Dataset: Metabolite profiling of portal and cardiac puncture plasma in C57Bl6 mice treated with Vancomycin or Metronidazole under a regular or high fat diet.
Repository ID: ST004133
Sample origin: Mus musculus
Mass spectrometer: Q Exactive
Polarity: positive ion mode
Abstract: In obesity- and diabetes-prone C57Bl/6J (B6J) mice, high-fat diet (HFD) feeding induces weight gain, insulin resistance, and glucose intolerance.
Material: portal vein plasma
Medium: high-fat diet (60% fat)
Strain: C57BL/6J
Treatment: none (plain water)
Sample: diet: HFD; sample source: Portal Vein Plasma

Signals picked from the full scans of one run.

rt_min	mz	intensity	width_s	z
8.03	75.099	3.4e5	17	-
8.03	173.200	3.3e5	136	1
8.03	173.077	3.2e5	15	-
8.03	100.111	2.5e5	28	-
8.03	134.117	7.9e5	3	1
8.03	115.122	2.0e5	20	-
8.04	143.117	1.1e6	4	1
8.04	171.185	7.1e5	29	-
8.04	126.091	6.9e5	2	1
8.04	254.134	4.7e5	2	1
8.04	270.108	3.0e5	2	1
8.04	552.808	2.2e5	3	2
8.04	217.103	2.1e5	15	-
8.04	134.044	7.1e5	5	-
8.04	76.039	6.1e5	1	-
8.04	233.677	2.8e5	3	2
8.04	167.633	2.2e5	3	2
8.05	114.091	7.2e5	2	-
8.05	334.257	7.0e5	4	1
8.05	204.675	2.9e5	3	-
8.05	429.243	2.8e5	4	1
8.06	167.153	3.4e5	34	-
8.07	192.998	3.1e5	2	-
8.07	246.054	6.4e5	3	1
8.07	534.293	6.2e5	4	1
8.07	120.003	4.3e5	4	-
8.07	177.024	4.2e5	3	-
8.07	230.081	3.0e5	3	1
8.07	358.206	2.0e5	5	1
8.08	354.137	4.2e5	3	1
8.08	542.319	4.0e5	3	1
8.08	87.055	3.4e5	4	-
8.08	208.099	3.1e5	3	-
8.08	418.294	2.5e5	3	2
8.08	546.350	2.4e5	4	1
8.08	562.323	2.1e5	3	1
8.08	116.034	2.0e5	5	-
8.08	558.291	2.7e5	4	1
8.08	427.801	2.0e5	5	2
8.08	76.039	3.0e6	4	1
8.08	478.060	2.1e5	3	-
8.09	233.075	4.2e5	15	-
8.09	213.037	3.2e5	3	-
8.09	152.067	3.1e5	2	-
8.09	427.300	4.6e5	5	1
8.09	421.038	4.6e5	3	1
8.10	175.082	1.4e6	2	1
8.10	259.091	2.2e5	3	1
8.10	171.148	1.3e6	8	1
8.10	140.999	2.9e5	13	-
8.11	367.988	1.9e6	6	1
8.11	344.011	1.1e6	6	-
8.11	102.127	8.4e5	3	-
8.11	302.017	7.9e5	7	1
8.11	443.269	2.3e5	5	2
8.11	363.033	1.9e5	6	-
8.11	389.970	3.1e5	6	-
8.12	383.962	4.4e5	6	1
8.12	323.999	2.0e5	6	-
8.12	345.136	1.5e6	4	1
8.12	130.049	8.0e5	1	-
8.12	169.057	7.6e5	1	-
8.13	496.301	7.7e5	10	1
8.13	76.075	2.5e6	1	-
8.13	348.745	2.0e5	4	-
8.13	391.064	1.9e5	6	1
8.14	76.039	7.0e5	1	-
8.14	496.803	3.6e5	10	2
8.15	116.070	5.0e5	1	-
8.15	182.984	5.6e5	14	-
8.16	151.143	1.4e6	3	1
8.16	84.044	6.5e5	1	-
8.16	509.309	4.0e5	4	2
8.16	147.069	3.7e5	1	-
8.16	467.298	1.8e5	4	2
8.17	169.049	1.9e5	2	-
8.17	272.206	4.2e5	5	-
8.17	467.230	2.2e5	2	1
8.18	131.052	2.0e6	1	-
8.18	147.066	2.7e5	3	-
8.18	490.159	1.8e5	2	-
8.19	187.029	1.7e6	4	1
8.19	492.075	9.2e5	4	-
8.19	171.061	3.2e5	4	-
8.19	127.049	2.5e5	3	-
8.19	514.057	2.2e5	4	-
8.19	124.086	1.7e5	7	-
8.19	488.164	1.9e6	4	-
8.19	117.073	1.5e6	1	-
8.19	244.586	1.4e6	3	1
8.19	168.005	4.0e5	4	-
8.19	141.958	3.0e5	16	-
8.19	265.099	2.9e5	3	-
8.19	358.206	1.8e5	5	-
8.20	101.070	1.2e6	4	-
8.20	315.125	8.6e5	4	1
8.20	161.091	3.2e5	3	-
8.20	186.028	1.9e5	4	-
8.20	84.044	1.9e6	3	-
8.20	102.127	8.7e5	14	-
8.20	207.013	8.7e5	5	-
8.20	171.075	7.8e5	4	-
8.20	526.120	4.9e5	5	-
8.20	489.168	4.9e5	3	-
8.20	337.107	3.6e5	4	-
8.20	245.087	3.4e5	4	-
8.20	493.079	2.2e5	4	-
8.20	248.168	1.9e5	10	-
8.21	191.039	2.1e6	5	1
8.21	167.021	1.4e6	4	1
8.21	195.122	6.2e5	27	-
8.21	219.096	4.8e5	3	-
8.21	510.146	3.1e5	4	-
8.21	239.147	2.4e5	25	-
8.21	116.064	1.9e5	2	-
8.21	102.054	1.8e5	5	-
8.21	222.987	1.7e5	3	-
8.21	170.055	4.0e5	4	-
8.21	359.089	2.6e5	4	-
8.22	269.693	2.8e5	3	-
8.22	461.070	1.8e5	3	-
8.23	203.138	5.7e5	3	1
8.23	159.076	2.0e5	6	-
8.23	247.165	1.2e6	10	-
8.24	117.067	4.1e5	3	-
8.24	138.052	7.6e5	3	1
8.24	240.100	3.7e5	4	1
8.25	160.034	5.4e5	3	-
8.26	518.315	1.2e6	9	2
8.26	512.332	3.2e5	4	1
8.26	301.119	1.8e5	2	-
8.27	360.135	1.2e6	3	1
8.27	465.283	1.8e5	4	-
8.27	220.018	1.5e6	5	1
8.27	217.128	3.9e5	3	-
8.27	413.320	3.3e5	4	1
8.27	207.164	3.0e5	3	-
8.27	398.090	2.0e5	3	1
8.28	139.020	1.6e6	3	-
8.28	210.057	4.5e5	3	1
8.28	227.083	4.2e5	3	-
8.28	172.058	3.0e5	3	-
8.28	121.064	2.5e5	3	-
8.28	169.031	1.2e6	3	1
8.28	218.047	1.9e5	3	-
8.28	202.052	1.8e5	3	-
8.30	148.113	1.9e5	7	-
8.30	531.322	1.8e5	5	2
8.31	392.254	4.7e5	2	1
8.33	243.182	1.4e6	3	1
8.33	207.205	9.5e5	2	1
8.36	365.114	1.5e6	4	1
8.36	90.976	2.3e5	10	-
8.36	199.156	1.8e5	4	-
8.38	531.813	1.7e5	5	2
8.38	540.327	1.6e6	6	2
8.39	357.294	1.6e6	3	1
8.39	276.142	4.3e5	4	-
8.40	179.151	2.8e5	3	2
8.40	86.096	1.8e5	2	-
8.40	385.289	1.1e6	4	1
8.40	541.330	3.6e5	6	-
8.41	102.127	8.2e5	7	-
8.41	136.047	2.7e6	1	-
8.42	375.713	2.3e6	4	2
8.42	133.073	1.5e6	1	-
8.42	750.416	3.3e5	4	1
8.44	163.122	6.8e5	4	1
8.44	525.282	2.2e5	3	-
8.44	152.021	2.0e5	7	-
8.44	133.073	2.6e6	1	1
8.44	416.194	2.6e6	4	1
8.44	90.054	1.6e6	4	-
8.44	547.264	7.2e5	4	1
8.44	176.040	4.4e5	4	-
8.44	307.108	2.6e5	4	-
8.45	678.330	5.3e5	3	1
8.45	496.337	2.7e5	10	1
8.45	161.969	2.4e5	9	-
8.45	234.000	2.2e5	3	-
8.45	301.099	1.9e5	3	-
8.46	264.141	2.6e5	4	-
8.46	518.815	2.0e5	5	-
8.46	432.168	1.9e5	3	-
8.46	438.176	1.7e5	4	-
8.46	114.066	4.6e5	6	-
8.46	333.758	1.9e5	4	-
8.46	155.061	6.7e5	5	-
8.46	81.017	4.4e5	26	-
8.46	205.081	2.7e5	4	-
8.46	141.982	2.3e5	9	-
8.46	137.050	2.0e5	4	-
8.47	140.995	6.1e5	10	-
8.47	143.958	5.0e5	9	-
8.47	145.954	3.2e5	8	-
8.47	334.183	1.8e5	3	-
8.47	139.987	5.4e5	10	-
8.47	131.533	2.7e5	6	-
8.47	142.990	2.4e5	6	-
8.48	163.964	1.7e5	7	-
8.48	491.204	2.1e5	3	1
8.48	180.571	1.7e5	2	2
8.49	360.135	1.4e6	5	1
8.49	226.011	6.9e5	10	-
8.49	190.117	3.7e5	3	1
8.49	583.400	2.8e5	3	1
8.49	188.977	2.1e5	10	-
8.50	139.122	3.3e5	159	-
8.50	257.201	1.6e6	3	2
8.50	186.980	1.3e6	10	-
8.50	189.122	9.1e5	4	1
8.50	228.006	2.7e5	8	-
8.50	111.020	2.6e5	8	-
8.50	123.080	2.5e5	29	-
8.50	113.070	1.9e5	4	-
8.51	403.300	1.7e5	5	1
8.52	562.339	2.1e6	10	1
8.52	292.203	1.5e6	4	2
8.52	102.127	8.2e5	3	-
8.52	428.331	2.6e5	4	1
8.52	329.152	2.0e5	2	-
8.52	198.084	2.8e6	3	1
8.52	214.058	7.0e5	2	1
8.52	220.065	2.8e5	3	-
8.53	576.356	1.7e5	5	1
8.54	562.841	1.2e6	8	1
8.54	146.080	7.9e5	4	1
8.54	301.209	2.2e5	7	2
8.54	326.750	2.0e5	3	2
8.55	387.305	4.2e5	3	1
8.56	171.148	9.4e5	5	-
8.56	181.987	2.0e5	13	-
8.57	102.127	7.9e5	1	-
8.58	174.580	2.9e5	4	2
8.58	631.233	2.4e5	3	-
8.58	343.085	2.6e6	3	1
8.59	327.111	1.9e6	4	1
8.59	288.103	7.1e5	4	1
8.59	154.066	5.5e5	4	2
8.59	194.095	4.8e5	4	2
8.59	144.555	4.3e5	2	-
8.59	609.251	4.3e5	3	1
8.60	540.829	1.9e5	8	-
8.61	198.086	4.5e5	4	-
8.62	357.005	2.3e5	5	1
8.63	221.168	1.4e6	4	2
8.63	216.062	1.3e6	3	-
8.63	102.127	7.7e5	5	-
8.64	584.352	2.0e6	11	2
8.64	355.009	4.1e5	5	1
8.64	246.132	2.5e5	3	1
8.65	245.159	3.4e5	4	1
8.66	253.182	5.3e5	5	2
8.66	293.211	1.8e5	3	2
8.67	102.127	7.7e5	8	-
8.67	256.211	1.4e6	4	1
8.67	110.008	5.5e5	2	-
8.68	261.142	3.2e5	3	1
8.68	284.206	7.2e5	5	2
8.69	100.111	2.6e5	24	-
8.70	128.018	1.1e6	2	1
8.70	192.061	6.7e5	10	1
8.70	85.028	3.9e5	2	-
8.71	276.117	5.2e5	4	1
8.71	94.045	4.6e5	4	-
8.71	110.008	1.1e6	4	1
8.71	130.016	1.8e5	7	-
8.72	146.979	2.6e5	14	-
8.72	129.019	2.0e5	6	-
8.72	265.014	1.8e5	5	-
8.72	158.026	9.7e5	64	-
8.72	205.120	9.1e5	4	-
8.72	85.028	5.8e5	2	-
8.72	226.103	5.5e5	4	-
8.72	144.981	4.4e5	7	-
8.72	407.236	1.7e5	3	-
8.73	145.049	4.7e5	5	-
8.73	114.091	1.8e5	26	-
8.73	239.147	2.6e5	45	-
8.74	354.009	2.6e5	4	-
8.74	562.339	5.0e5	9	2
8.75	169.045	7.5e5	9	-
8.75	152.038	3.5e5	7	-
8.75	129.065	3.3e5	4	-
8.75	330.146	2.5e5	3	-
8.76	248.147	5.3e5	3	-
8.76	370.997	4.4e5	4	-
8.76	272.206	3.7e5	4	1
8.76	352.013	2.6e5	4	-
8.77	171.148	8.2e5	8	-
8.77	607.869	1.8e5	6	-
8.78	166.052	1.8e6	3	1
8.78	353.007	2.7e5	4	-
8.78	188.034	2.1e5	3	-
8.78	606.365	2.2e6	9	2
8.78	262.163	1.1e6	4	1
8.80	102.127	8.8e5	1	-
8.80	245.074	5.1e5	43	1
8.80	159.075	3.9e5	4	1
8.82	132.138	2.7e5	4	1
8.82	102.127	7.6e5	2	-
8.82	81.017	3.9e5	31	-
8.83	104.106	7.7e5	2	-
8.84	428.279	2.6e5	4	2
8.84	221.168	2.7e5	3	2
8.85	102.127	8.4e5	8	-
8.85	104.106	7.4e5	13	-
8.85	117.138	2.0e5	15	-
8.85	217.103	1.9e5	36	-
8.86	584.854	3.7e5	8	1
8.88	239.062	1.8e5	4	-
8.89	189.086	2.4e5	4	-
8.89	84.959	1.3e6	3	-
8.89	142.026	6.4e5	10	-
8.89	145.169	2.9e5	166	-
8.90	163.109	1.3e6	4	-
8.90	184.093	1.1e6	4	-
8.90	200.067	2.3e5	3	-
8.90	323.215	1.9e5	2	-
8.91	102.033	4.6e5	4	-
8.91	300.200	2.0e5	4	-
8.91	628.377	2.3e6	8	2
8.91	248.147	1.4e6	5	1
8.91	164.118	4.8e5	4	-
8.92	141.065	1.1e6	5	-
8.92	122.546	4.5e5	6	-
8.92	84.959	1.4e6	1	-
8.93	162.122	5.8e5	4	-
8.93	629.882	2.5e5	6	-
8.93	255.942	2.2e5	9	-
8.93	111.039	6.1e5	8	-
8.94	193.973	5.1e5	9	-
8.94	152.946	4.5e5	13	-
8.94	100.111	2.5e5	433	-
8.94	129.978	2.0e5	15	-
8.94	296.968	1.9e5	8	-
8.95	185.022	1.2e6	9	-
8.95	243.181	7.6e5	4	-
8.95	273.953	1.9e5	8	-
8.95	90.525	1.9e5	4	-
8.95	84.959	1.5e6	3	-
8.96	143.996	2.1e6	16	1
8.96	99.531	2.3e5	9	-
8.96	208.038	1.2e6	9	-
8.96	118.086	9.4e5	3	-
8.96	176.164	6.0e5	4	1
8.96	171.005	2.4e5	9	-
8.96	243.683	2.0e5	4	2
8.97	214.084	2.2e5	3	-
8.98	341.288	1.2e6	4	1
8.98	102.127	7.2e5	2	-
8.99	75.099	3.5e5	24	-
8.99	315.248	1.8e5	4	1
8.99	138.054	3.2e5	4	1
9.00	102.127	8.1e5	2	-
9.01	171.148	8.8e5	47	-
9.01	606.365	6.2e5	10	1
9.01	195.122	7.1e5	459	-
9.01	173.077	4.0e5	15	1
9.03	650.390	1.9e6	10	2
9.07	651.895	1.8e5	6	-
9.09	235.164	2.1e6	3	1
9.09	156.041	1.6e6	6	-
9.09	273.119	3.0e5	3	-
9.09	294.211	5.9e5	3	1
9.09	102.033	2.9e5	5	-
9.12	118.082	1.3e6	2	-
9.14	629.380	1.9e5	9	2
9.15	141.113	6.3e5	4	-
9.16	672.403	1.4e6	9	2
9.16	162.111	1.4e6	1	-
9.16	278.216	2.9e5	5	1
9.16	454.281	2.4e5	7	3
9.17	119.089	1.5e6	2	-
9.17	100.075	2.3e5	128	1
9.18	214.084	2.0e5	5	-
9.18	157.169	1.9e5	3	-
9.19	102.127	7.3e5	5	-
9.19	243.181	2.3e5	4	2
9.21	162.111	1.0e6	2	-
9.21	229.117	2.4e5	7	1
9.23	112.086	3.7e5	1	-
9.23	296.043	1.8e5	24	-
9.24	174.134	2.5e5	5	-
9.25	241.029	6.9e5	6	-
9.26	102.127	7.1e5	2	-
9.27	140.606	1.3e6	4	-
9.27	694.415	1.1e6	9	-
9.27	279.202	7.8e5	4	1
9.27	84.959	5.5e5	2	-
9.27	113.090	1.8e5	4	-
9.27	110.581	3.0e5	4	-
9.27	140.603	2.8e5	4	-
9.28	95.060	1.8e5	5	-
9.29	694.917	7.0e5	10	2
9.29	292.196	9.9e5	4	1
9.29	197.100	4.5e5	4	1
9.30	469.291	2.8e5	8	3
9.30	176.115	4.0e5	5	1
9.30	132.101	3.1e5	55	-
